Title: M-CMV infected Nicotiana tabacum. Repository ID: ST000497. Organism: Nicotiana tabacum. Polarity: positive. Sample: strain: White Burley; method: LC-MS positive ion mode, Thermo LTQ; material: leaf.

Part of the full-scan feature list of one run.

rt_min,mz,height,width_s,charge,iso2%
2.48,292.4,4.0e4,3,-,-
2.48,372.0,3.5e4,2,-,-
2.48,389.7,2.9e4,4,-,-
2.48,355.1,1.9e4,2,-,-
2.48,582.3,1.9e4,5,-,-
2.49,310.3,4.4e4,2,-,-
2.49,564.5,1.9e4,3,-,-
2.49,583.4,1.8e4,4,-,-
2.49,272.2,1.7e4,3,-,-
2.50,333.3,2.4e4,2,-,-
2.50,248.2,1.3e4,6,-,-
2.51,416.4,1.3e4,4,-,-
2.52,496.4,3.9e4,3,1,25
2.52,604.2,2.7e4,2,1,-
2.52,405.4,1.8e4,4,-,-
2.52,227.1,6.9e4,2,-,-
2.52,275.9,5.4e4,2,1,-
2.52,145.9,4.3e4,2,-,-
2.52,145.1,3.6e4,5,-,-
2.52,581.6,2.4e4,9,-,-
2.52,228.1,2.1e4,2,-,-
2.52,226.2,1.7e4,10,-,-
2.52,334.6,1.6e4,10,-,-
2.52,271.2,1.5e4,12,-,-
2.52,249.2,1.4e4,3,-,-
2.53,356.1,2.2e4,2,-,-
2.54,201.0,5.0e4,3,-,-
2.54,285.2,1.8e4,2,-,-
2.55,413.3,3.0e4,2,1,17
2.55,218.1,1.9e4,22,-,-
2.55,444.3,1.3e4,3,-,-
2.55,389.6,4.1e4,3,-,-
2.55,597.8,2.4e4,11,-,-
2.55,668.3,1.7e4,2,-,-
2.55,440.9,1.4e4,8,-,-
2.56,303.4,2.4e4,6,-,-
2.56,426.1,1.8e4,4,-,-
2.57,359.4,2.9e4,2,-,-
2.57,232.1,2.2e4,7,-,-
2.57,564.5,2.0e4,2,1,-
2.58,230.1,2.0e4,2,-,-
2.58,344.2,1.8e4,3,-,-
2.58,578.4,1.3e4,4,-,-
2.58,263.2,2.1e4,2,-,-
2.58,343.4,1.3e4,2,-,-
2.59,583.7,2.2e4,7,-,-
2.59,324.8,2.0e4,5,-,-
2.59,318.1,1.3e4,4,-,-
2.60,540.3,1.5e4,4,-,-
2.61,252.1,4.6e4,2,-,-
2.61,129.1,2.2e4,21,-,-
2.61,119.0,1.9e4,23,-,-
2.61,257.2,1.7e4,2,-,-
2.61,726.4,1.5e4,2,-,-
2.61,219.1,5.1e4,2,-,-
2.61,179.2,4.5e4,2,-,-
2.61,500.6,3.4e4,4,-,-
2.61,215.0,2.8e4,3,-,-
2.61,251.1,2.8e4,2,-,-
2.61,220.1,2.7e4,8,-,-
2.61,384.2,2.4e4,2,-,-
2.61,250.3,2.4e4,2,-,-
2.61,229.1,2.0e4,4,-,-
2.62,301.2,3.1e4,9,-,-
2.62,240.2,2.5e4,3,-,-
2.62,143.1,2.3e4,23,-,-
2.62,162.1,2.3e4,13,-,-
2.63,225.1,3.8e4,2,-,-
2.63,794.9,3.4e4,2,-,-
2.63,461.5,2.0e4,2,1,-
2.63,248.1,1.8e4,2,-,-
2.63,517.4,1.5e4,6,-,-
2.63,470.2,1.5e4,3,-,-
2.63,471.3,1.4e4,3,-,-
2.63,221.1,5.0e4,2,-,-
2.63,265.2,3.4e4,2,-,-
2.63,403.3,2.6e4,3,-,-
2.63,468.8,1.7e4,3,-,-
2.63,450.2,1.6e4,2,-,-
2.63,469.9,1.6e4,3,-,-
2.64,338.1,6.3e4,2,1,-
2.64,303.1,2.6e4,2,-,-
2.64,365.1,2.6e4,2,-,-
2.64,289.2,2.5e4,3,-,-
2.64,242.1,1.8e4,4,-,-
2.64,579.2,1.6e4,2,-,-
2.64,537.2,1.6e4,3,-,-
2.64,556.4,1.6e4,3,-,-
2.64,437.9,1.6e4,4,-,-
2.64,364.1,1.5e4,7,-,-
2.64,290.2,1.5e4,2,-,-
2.64,389.1,1.4e4,2,-,-
2.65,190.2,5.9e4,2,-,-
2.65,329.3,5.2e4,2,-,-
2.65,435.2,3.7e4,2,-,-
2.65,363.5,3.4e4,3,-,-
2.65,427.1,2.5e4,3,-,-
2.65,437.3,2.0e4,3,-,-
2.65,421.1,1.9e4,4,-,-
2.65,575.0,6.3e4,3,1,-
2.65,351.9,6.3e4,2,-,-
2.65,434.1,5.5e4,2,-,-
2.65,439.3,5.2e4,2,1,28
2.65,167.1,4.4e4,8,-,-
2.65,484.0,2.8e4,2,1,-
2.65,577.2,2.5e4,3,-,-
2.65,512.8,2.0e4,2,1,-
2.65,559.5,2.0e4,3,-,-
2.65,351.2,1.9e4,3,-,-
2.65,473.3,1.4e4,4,-,-
2.65,635.0,1.3e4,4,-,-
2.66,258.0,4.8e4,2,1,-
2.66,387.0,4.5e4,2,-,-
2.66,374.6,2.6e4,3,-,-
2.66,593.3,2.6e4,2,-,-
2.66,433.3,2.4e4,2,-,-
2.66,573.0,2.3e4,3,-,-
2.66,373.4,2.1e4,2,-,-
2.66,452.6,1.9e4,2,-,-
2.66,456.3,1.6e4,5,-,-
2.66,834.4,1.6e4,2,-,-
2.66,614.0,1.6e4,2,1,-
2.66,457.3,1.6e4,2,-,-
2.66,458.3,1.6e4,4,-,-
2.66,522.8,1.4e4,1,-,-
2.66,619.0,1.3e4,2,-,-
2.67,622.4,6.3e4,2,-,-
2.67,384.2,4.6e4,2,-,-
2.67,258.2,3.9e4,3,-,-
2.67,628.4,3.8e4,2,1,-
2.67,591.2,3.7e4,3,-,-
2.67,610.1,3.5e4,3,-,-
2.67,216.9,3.5e4,2,-,-
2.67,382.7,3.2e4,2,-,-
2.67,383.5,3.2e4,4,-,-
2.67,596.6,3.1e4,4,-,-
2.67,611.1,2.9e4,2,1,-
2.67,381.5,2.8e4,2,-,-
2.67,292.3,2.8e4,2,-,-
2.67,216.1,2.5e4,3,-,-
2.67,621.0,2.3e4,4,-,-
2.67,366.4,2.0e4,3,-,-
2.67,570.2,2.0e4,3,-,-
2.67,454.0,1.9e4,2,1,-
2.67,272.2,1.8e4,3,-,-
2.67,422.3,1.7e4,3,-,-
2.67,319.2,1.6e4,4,-,-
2.67,346.4,1.5e4,6,-,-
2.67,585.7,1.4e4,2,-,-
2.67,621.4,2.7e4,4,-,-
2.67,423.2,2.3e4,3,-,-
2.67,268.1,2.0e4,3,-,-
2.67,269.2,1.6e4,4,-,-
2.67,453.2,1.6e4,6,-,-
2.67,598.7,1.5e4,2,-,-
2.67,620.1,1.5e4,4,-,-
2.67,413.5,1.4e4,3,-,-
2.67,451.9,1.4e4,2,-,-
2.68,302.1,2.7e4,6,-,-
2.68,484.2,2.6e4,2,-,-
2.68,573.5,2.1e4,3,-,-
2.68,613.3,1.6e4,3,-,-
2.68,481.2,1.6e4,3,-,-
2.69,183.2,3.2e4,3,-,-
2.69,316.1,2.2e4,3,-,-
2.69,725.4,1.9e4,4,-,-
2.69,493.4,1.6e4,2,-,-
2.69,270.3,1.5e4,3,-,-
2.69,421.8,1.4e4,4,-,-
2.69,363.2,3.6e4,7,-,-
2.69,191.1,2.3e4,5,-,-
2.69,567.5,1.8e4,3,-,-
2.69,101.0,1.7e4,7,-,-
2.70,174.1,3.4e4,3,-,-
2.70,516.6,3.3e4,7,-,-
2.70,123.1,1.7e4,7,-,-
2.70,509.6,1.6e4,4,-,-
2.70,312.3,1.5e4,2,-,-
2.70,408.3,1.3e4,3,-,-
2.71,334.0,3.4e4,3,-,-
2.71,407.3,1.9e4,2,-,-
2.71,328.3,1.6e4,3,-,-
2.72,333.1,5.7e4,3,-,-
2.72,195.1,4.5e4,6,-,-
2.72,357.3,3.7e4,2,-,-
2.72,499.3,3.4e4,4,-,-
2.72,295.3,3.2e4,4,-,-
2.72,334.3,3.0e4,3,-,-
2.72,358.2,2.2e4,4,-,-
2.72,336.3,2.1e4,2,-,-
2.72,448.3,1.9e4,3,-,-
2.72,713.6,1.7e4,2,1,-
2.72,212.1,3.9e4,3,-,-
2.72,245.3,3.8e4,2,-,-
2.72,210.0,3.5e4,5,-,-
2.72,348.3,3.2e4,2,-,-
2.72,266.2,2.1e4,7,-,-
2.72,726.5,2.1e4,4,1,-
2.72,86.2,1.9e4,5,-,-
2.72,226.2,1.5e4,4,-,-
